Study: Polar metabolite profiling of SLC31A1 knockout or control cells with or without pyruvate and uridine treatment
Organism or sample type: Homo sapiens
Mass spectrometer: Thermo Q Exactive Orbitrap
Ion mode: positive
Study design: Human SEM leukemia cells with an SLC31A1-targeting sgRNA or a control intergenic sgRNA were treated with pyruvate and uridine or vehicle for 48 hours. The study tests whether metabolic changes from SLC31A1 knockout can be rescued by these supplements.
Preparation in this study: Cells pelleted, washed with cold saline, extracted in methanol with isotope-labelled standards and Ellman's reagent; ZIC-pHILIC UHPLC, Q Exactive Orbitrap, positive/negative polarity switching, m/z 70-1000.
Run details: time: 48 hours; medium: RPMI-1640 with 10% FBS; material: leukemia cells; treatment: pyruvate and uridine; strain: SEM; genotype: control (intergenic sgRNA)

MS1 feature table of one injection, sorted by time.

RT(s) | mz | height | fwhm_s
399 | 277.200 | 3.3e4 | 13
399 | 158.165 | 3.2e4 | 13
400 | 830.902 | 6.6e4 | 28
400 | 182.045 | 6.5e4 | 18
400 | 557.991 | 5.3e4 | 16
400 | 435.937 | 5.3e4 | 25
400 | 679.970 | 3.1e4 | 10
400 | 516.979 | 3.1e4 | 33
402 | 148.097 | 1.3e5 | 19
402 | 602.000 | 7.5e4 | 27
402 | 436.930 | 3.9e4 | 33
402 | 659.038 | 2.9e4 | 7
403 | 817.928 | 1.0e5 | 33
403 | 90.547 | 5.9e4 | 16
403 | 145.065 | 4.0e4 | 7
405 | 146.062 | 1.2e5 | 16
405 | 420.955 | 9.1e4 | 68
405 | 332.144 | 3.5e4 | 10
405 | 169.973 | 3.0e4 | 30
406 | 247.109 | 3.6e5 | 15
406 | 103.039 | 3.2e5 | 37
406 | 434.933 | 3.0e5 | 55
406 | 130.086 | 1.4e5 | 37
406 | 263.069 | 1.4e5 | 12
406 | 85.028 | 1.3e5 | 30
406 | 185.111 | 8.9e4 | 25
406 | 257.113 | 8.0e4 | 21
406 | 912.004 | 7.8e4 | 16
406 | 397.143 | 6.8e4 | 18
406 | 337.104 | 6.4e4 | 19
406 | 630.044 | 5.3e4 | 15
406 | 128.051 | 4.1e4 | 16
406 | 518.033 | 3.3e4 | 10
406 | 181.097 | 3.3e4 | 31
406 | 294.054 | 3.0e4 | 21
408 | 120.061 | 1.9e5 | 36
408 | 349.140 | 1.1e5 | 16
408 | 246.113 | 1.0e5 | 12
408 | 120.030 | 8.3e4 | 40
408 | 546.006 | 5.7e4 | 13
408 | 501.001 | 5.4e4 | 64
408 | 285.051 | 5.0e4 | 9
408 | 229.099 | 4.8e4 | 12
408 | 120.080 | 3.8e4 | 10
408 | 179.064 | 3.6e4 | 19
408 | 185.083 | 3.6e4 | 7
408 | 172.108 | 3.2e4 | 13
409 | 120.070 | 1.7e5 | 34
409 | 852.880 | 1.7e5 | 13
409 | 513.085 | 1.4e5 | 19
409 | 157.133 | 9.9e4 | 25
409 | 234.076 | 7.8e4 | 13
409 | 444.378 | 7.8e4 | 45
409 | 721.501 | 7.1e4 | 33
409 | 456.916 | 6.9e4 | 9
409 | 455.031 | 4.9e4 | 28
409 | 302.243 | 4.6e4 | 18
409 | 120.073 | 3.8e4 | 7
409 | 184.181 | 3.7e4 | 30
410 | 206.077 | 2.2e5 | 28
410 | 181.028 | 1.9e5 | 25
410 | 461.357 | 1.4e5 | 73
410 | 224.039 | 1.3e5 | 16
410 | 183.061 | 9.1e4 | 30
410 | 222.055 | 8.7e4 | 25
410 | 224.088 | 5.0e4 | 19
410 | 223.042 | 4.1e4 | 10
410 | 235.100 | 3.8e4 | 9
410 | 268.103 | 2.8e4 | 10
412 | 295.052 | 1.6e5 | 12
412 | 120.069 | 1.3e5 | 30
412 | 479.186 | 7.9e4 | 6
412 | 241.081 | 7.1e4 | 15
412 | 140.002 | 4.3e4 | 15
413 | 129.102 | 3.6e5 | 90
413 | 195.076 | 3.5e5 | 18
413 | 88.112 | 3.3e5 | 19
413 | 272.087 | 1.6e5 | 13
413 | 227.066 | 1.4e5 | 16
413 | 271.092 | 1.0e5 | 13
413 | 413.139 | 9.3e4 | 12
413 | 294.118 | 7.3e4 | 6
413 | 299.084 | 6.9e4 | 13
413 | 162.009 | 6.0e4 | 25
415 | 287.087 | 3.9e5 | 16
415 | 297.068 | 3.3e5 | 19
415 | 149.071 | 3.3e5 | 22
415 | 325.063 | 3.3e5 | 16
415 | 386.118 | 3.0e5 | 13
415 | 248.093 | 2.8e5 | 7
415 | 361.123 | 2.4e5 | 16
415 | 191.102 | 2.3e5 | 33
415 | 436.141 | 2.3e5 | 12
415 | 188.092 | 2.3e5 | 10
415 | 305.097 | 2.2e5 | 12
415 | 377.117 | 2.0e5 | 25
415 | 371.052 | 2.0e5 | 13
415 | 122.070 | 1.9e5 | 28
415 | 317.085 | 1.8e5 | 15
415 | 385.086 | 1.8e5 | 19
415 | 331.112 | 1.5e5 | 21
415 | 454.054 | 1.5e5 | 12
415 | 229.118 | 1.4e5 | 16
415 | 216.098 | 1.3e5 | 12
415 | 383.100 | 1.3e5 | 10
415 | 341.096 | 1.3e5 | 25
415 | 428.138 | 1.2e5 | 12
415 | 412.143 | 1.2e5 | 16
415 | 205.082 | 1.2e5 | 15
415 | 298.052 | 1.2e5 | 16
415 | 409.084 | 1.2e5 | 21
415 | 441.160 | 1.1e5 | 13
415 | 353.117 | 1.1e5 | 12
415 | 347.107 | 1.1e5 | 21
415 | 258.108 | 1.1e5 | 7
415 | 313.102 | 1.1e5 | 24
415 | 413.081 | 1.0e5 | 15
415 | 310.112 | 1.0e5 | 13
415 | 214.032 | 9.9e4 | 18
415 | 366.073 | 9.8e4 | 13
415 | 559.995 | 9.7e4 | 15
415 | 306.117 | 9.5e4 | 6
415 | 275.075 | 9.4e4 | 13
415 | 317.096 | 9.2e4 | 16
415 | 201.051 | 8.7e4 | 7
415 | 164.092 | 8.5e4 | 16
415 | 120.100 | 8.2e4 | 33
415 | 121.076 | 7.9e4 | 21
415 | 442.153 | 7.3e4 | 10
415 | 177.066 | 7.1e4 | 24
415 | 194.092 | 6.9e4 | 15
415 | 504.070 | 6.9e4 | 9
415 | 314.134 | 6.8e4 | 45
415 | 299.075 | 6.8e4 | 13
415 | 538.140 | 6.7e4 | 7
415 | 268.129 | 6.3e4 | 21
415 | 284.112 | 6.1e4 | 12
415 | 205.118 | 5.5e4 | 10
415 | 311.037 | 4.1e4 | 28
416 | 183.076 | 3.5e5 | 19
416 | 192.050 | 3.5e5 | 18
416 | 282.083 | 3.0e5 | 18
416 | 433.107 | 2.6e5 | 19
416 | 244.079 | 2.2e5 | 21
416 | 258.072 | 1.9e5 | 12
416 | 182.048 | 1.9e5 | 12
416 | 401.069 | 1.8e5 | 16
416 | 289.102 | 1.7e5 | 16
416 | 187.108 | 1.7e5 | 19
416 | 199.071 | 1.7e5 | 15
416 | 340.112 | 1.5e5 | 16
416 | 165.066 | 1.3e5 | 19
416 | 277.055 | 1.3e5 | 19
416 | 424.143 | 1.2e5 | 16
416 | 304.102 | 1.1e5 | 21
416 | 315.070 | 1.1e5 | 22
416 | 121.062 | 1.1e5 | 30
416 | 538.004 | 1.1e5 | 21
416 | 172.024 | 1.0e5 | 15
416 | 123.097 | 9.7e4 | 16
416 | 238.082 | 8.5e4 | 15
416 | 228.098 | 7.7e4 | 18
416 | 287.123 | 7.3e4 | 30
416 | 356.107 | 7.2e4 | 9
416 | 205.090 | 7.2e4 | 10
416 | 328.076 | 7.1e4 | 9
416 | 326.106 | 6.8e4 | 9
416 | 240.086 | 6.8e4 | 15
416 | 357.091 | 6.6e4 | 21
416 | 256.081 | 6.4e4 | 9
416 | 135.055 | 6.1e4 | 10
416 | 227.102 | 6.1e4 | 27
416 | 379.085 | 5.4e4 | 15
416 | 159.113 | 5.3e4 | 13
416 | 181.061 | 5.3e4 | 15
416 | 301.102 | 5.1e4 | 12
418 | 72.081 | 3.5e5 | 15
418 | 274.080 | 3.2e5 | 10
418 | 306.081 | 1.8e5 | 19
418 | 272.076 | 1.8e5 | 21
418 | 217.118 | 1.5e5 | 18
418 | 403.084 | 1.3e5 | 19
418 | 441.059 | 1.1e5 | 9
418 | 297.107 | 1.0e5 | 22
418 | 288.070 | 9.3e4 | 28
418 | 259.056 | 7.1e4 | 13
418 | 169.061 | 6.3e4 | 12
418 | 434.127 | 5.8e4 | 9
418 | 151.050 | 5.6e4 | 19
418 | 339.128 | 5.2e4 | 15
418 | 140.070 | 4.9e4 | 59
418 | 353.096 | 4.5e4 | 24
418 | 268.092 | 4.5e4 | 10
419 | 160.133 | 2.7e5 | 19
419 | 259.092 | 2.4e5 | 25
419 | 320.077 | 2.3e5 | 10
419 | 224.102 | 1.2e5 | 24
419 | 510.144 | 9.9e4 | 13
419 | 158.045 | 9.5e4 | 18
419 | 373.074 | 8.4e4 | 33
419 | 335.107 | 7.0e4 | 18
419 | 269.113 | 6.0e4 | 16
419 | 322.102 | 4.8e4 | 16
419 | 375.101 | 4.8e4 | 13
421 | 167.154 | 2.7e5 | 177
421 | 190.107 | 2.7e5 | 58
421 | 388.105 | 1.4e5 | 21
421 | 138.055 | 1.4e5 | 164
421 | 116.063 | 1.2e5 | 18
421 | 161.092 | 1.1e5 | 61
421 | 385.073 | 6.9e4 | 19
421 | 344.057 | 6.9e4 | 7
421 | 304.149 | 6.9e4 | 21
421 | 308.097 | 6.1e4 | 13
421 | 293.086 | 5.8e4 | 15
421 | 101.060 | 5.8e4 | 159
421 | 361.075 | 5.7e4 | 15
421 | 140.034 | 5.6e4 | 13
421 | 155.010 | 5.2e4 | 10
422 | 154.050 | 1.7e5 | 24
422 | 277.091 | 1.1e5 | 19
422 | 261.144 | 9.9e4 | 21
422 | 121.087 | 8.9e4 | 13
422 | 302.097 | 8.8e4 | 24
422 | 329.085 | 8.3e4 | 16
422 | 215.102 | 8.0e4 | 28
422 | 386.167 | 8.0e4 | 12
422 | 405.112 | 7.2e4 | 15
422 | 318.080 | 7.0e4 | 21
422 | 246.097 | 6.6e4 | 24
422 | 158.081 | 6.5e4 | 33
422 | 582.145 | 6.4e4 | 18
422 | 413.066 | 6.1e4 | 15
424 | 176.092 | 1.7e5 | 28
424 | 463.088 | 1.6e5 | 21
424 | 389.122 | 1.3e5 | 21
424 | 279.058 | 1.1e5 | 25
424 | 327.069 | 8.7e4 | 30
424 | 96.044 | 8.7e4 | 101
424 | 290.086 | 5.9e4 | 24
424 | 163.111 | 5.8e4 | 12
424 | 136.039 | 5.2e4 | 33
424 | 431.076 | 5.0e4 | 16
425 | 156.102 | 3.7e5 | 19
425 | 157.097 | 3.2e5 | 18
425 | 233.065 | 1.5e5 | 22
425 | 165.113 | 1.2e5 | 70
425 | 485.069 | 1.1e5 | 18
425 | 219.019 | 8.6e4 | 13
425 | 175.071 | 8.4e4 | 24
425 | 179.034 | 8.3e4 | 27
425 | 442.098 | 7.7e4 | 9
425 | 527.096 | 6.5e4 | 31
425 | 114.055 | 6.1e4 | 61
425 | 329.047 | 5.1e4 | 13
425 | 263.191 | 4.8e4 | 9
427 | 345.080 | 1.8e5 | 67
427 | 652.185 | 7.3e4 | 12
427 | 246.145 | 7.3e4 | 13
427 | 71.012 | 5.7e4 | 12
427 | 380.154 | 4.7e4 | 13
428 | 244.093 | 1.3e5 | 19
428 | 85.028 | 1.2e5 | 24
428 | 113.023 | 1.0e5 | 21
428 | 490.154 | 8.8e4 | 15
428 | 149.044 | 8.3e4 | 21
428 | 199.060 | 7.2e4 | 13
428 | 648.189 | 5.5e4 | 7
428 | 452.320 | 4.7e4 | 13
430 | 183.029 | 1.9e5 | 24
430 | 170.045 | 8.0e4 | 66
430 | 116.079 | 7.8e4 | 15
430 | 170.117 | 6.7e4 | 55
430 | 366.051 | 6.5e4 | 28
430 | 310.175 | 6.4e4 | 13
430 | 294.054 | 6.3e4 | 15
430 | 87.044 | 6.2e4 | 10
430 | 228.058 | 6.1e4 | 12
431 | 289.072 | 1.7e5 | 30
431 | 122.096 | 1.5e5 | 202
431 | 155.034 | 1.2e5 | 24
431 | 158.092 | 1.1e5 | 19
431 | 211.071 | 1.1e5 | 31
431 | 480.114 | 7.7e4 | 24
431 | 512.160 | 5.4e4 | 22
431 | 198.076 | 5.2e4 | 36
433 | 130.067 | 3.1e5 | 6
433 | 347.096 | 3.0e5 | 75
433 | 263.061 | 2.3e5 | 21
433 | 367.048 | 2.2e5 | 33
433 | 555.110 | 1.9e5 | 21
433 | 263.057 | 9.3e4 | 21
433 | 462.160 | 9.0e4 | 28
433 | 326.084 | 8.5e4 | 28
433 | 262.961 | 7.9e4 | 16
433 | 179.081 | 7.3e4 | 15
433 | 159.185 | 5.4e4 | 22
433 | 130.061 | 4.9e4 | 21
433 | 73.028 | 4.5e4 | 13
434 | 187.071 | 3.8e5 | 43
434 | 209.044 | 2.2e5 | 28
434 | 141.018 | 1.8e5 | 22
434 | 173.044 | 1.3e5 | 27
434 | 169.061 | 1.2e5 | 24
434 | 399.068 | 8.1e4 | 18
434 | 444.378 | 7.0e4 | 42
434 | 130.123 | 6.9e4 | 39
434 | 486.107 | 5.8e4 | 18
434 | 181.049 | 5.5e4 | 18
434 | 175.090 | 4.3e4 | 15
436 | 241.154 | 3.5e5 | 19
436 | 333.128 | 2.7e5 | 69
436 | 533.131 | 9.8e4 | 12
436 | 499.066 | 8.6e4 | 19
436 | 344.057 | 6.5e4 | 38
436 | 515.119 | 5.5e4 | 16
437 | 156.074 | 3.4e5 | 16
437 | 147.044 | 2.8e5 | 16
437 | 119.049 | 2.4e5 | 18
437 | 279.070 | 1.7e5 | 63
437 | 377.086 | 1.5e5 | 16
437 | 173.081 | 1.2e5 | 15
437 | 233.135 | 5.7e4 | 16
437 | 194.092 | 5.6e4 | 27
437 | 168.069 | 5.6e4 | 40
437 | 75.100 | 5.4e4 | 42
439 | 428.092 | 2.9e5 | 21
439 | 261.060 | 2.4e5 | 42
439 | 319.063 | 2.3e5 | 34
439 | 257.090 | 1.5e5 | 16
439 | 144.096 | 1.4e5 | 13
439 | 389.030 | 8.9e4 | 33
439 | 319.076 | 7.0e4 | 18
439 | 496.146 | 6.8e4 | 7
439 | 322.102 | 6.6e4 | 20
439 | 322.131 | 5.2e4 | 12
440 | 201.051 | 1.9e5 | 27
440 | 146.081 | 1.2e5 | 106
440 | 123.079 | 1.1e5 | 23
440 | 118.065 | 1.1e5 | 15
440 | 318.117 | 1.0e5 | 37
440 | 301.031 | 9.5e4 | 31
440 | 129.092 | 6.5e4 | 9
440 | 246.001 | 5.8e4 | 32
440 | 148.087 | 5.5e4 | 21
442 | 124.087 | 3.5e5 | 254
442 | 128.071 | 3.3e5 | 20
442 | 153.066 | 1.9e5 | 24
442 | 786.157 | 1.7e5 | 13
442 | 141.139 | 7.3e4 | 72
442 | 203.122 | 6.9e4 | 15
442 | 202.180 | 5.8e4 | 28
442 | 330.128 | 5.4e4 | 30
443 | 178.134 | 1.1e5 | 39
443 | 256.079 | 9.0e4 | 15
443 | 172.116 | 6.2e4 | 46
445 | 122.081 | 3.7e5 | 17
445 | 190.035 | 3.3e5 | 66
445 | 229.154 | 9.4e4 | 17
445 | 218.085 | 6.4e4 | 23
445 | 186.040 | 4.0e4 | 14
446 | 206.102 | 3.6e5 | 14
446 | 179.081 | 5.9e4 | 15
446 | 358.367 | 4.4e4 | 14
448 | 234.077 | 8.9e4 | 51
448 | 303.118 | 7.2e4 | 42
448 | 120.070 | 6.2e4 | 6
448 | 138.049 | 5.1e4 | 9
448 | 113.071 | 4.6e4 | 15
448 | 152.071 | 4.5e4 | 8
448 | 227.183 | 3.8e4 | 12
448 | 121.076 | 3.5e4 | 11
449 | 164.067 | 1.5e5 | 39
449 | 177.160 | 7.6e4 | 60
449 | 144.029 | 6.6e4 | 43
449 | 290.268 | 4.0e4 | 12
451 | 327.102 | 1.5e5 | 51
451 | 200.103 | 6.0e4 | 35
451 | 175.071 | 4.8e4 | 12
451 | 452.320 | 4.4e4 | 12
451 | 401.067 | 4.4e4 | 9
451 | 224.039 | 4.3e4 | 11
452 | 89.034 | 1.2e5 | 21
452 | 123.040 | 9.3e4 | 38
452 | 286.054 | 8.9e4 | 32
452 | 120.070 | 6.8e4 | 14
452 | 171.186 | 4.0e4 | 15
454 | 170.129 | 1.9e5 | 30
454 | 233.113 | 1.6e5 | 41
454 | 230.140 | 1.1e5 | 109
454 | 332.144 | 8.0e4 | 64
454 | 122.070 | 6.1e4 | 26
454 | 75.055 | 4.4e4 | 12
455 | 390.102 | 1.2e5 | 67
455 | 319.112 | 8.1e4 | 49
455 | 320.107 | 5.3e4 | 11
455 | 235.100 | 5.2e4 | 29
455 | 329.047 | 5.0e4 | 15
455 | 246.108 | 4.8e4 | 20
455 | 294.054 | 4.4e4 | 27
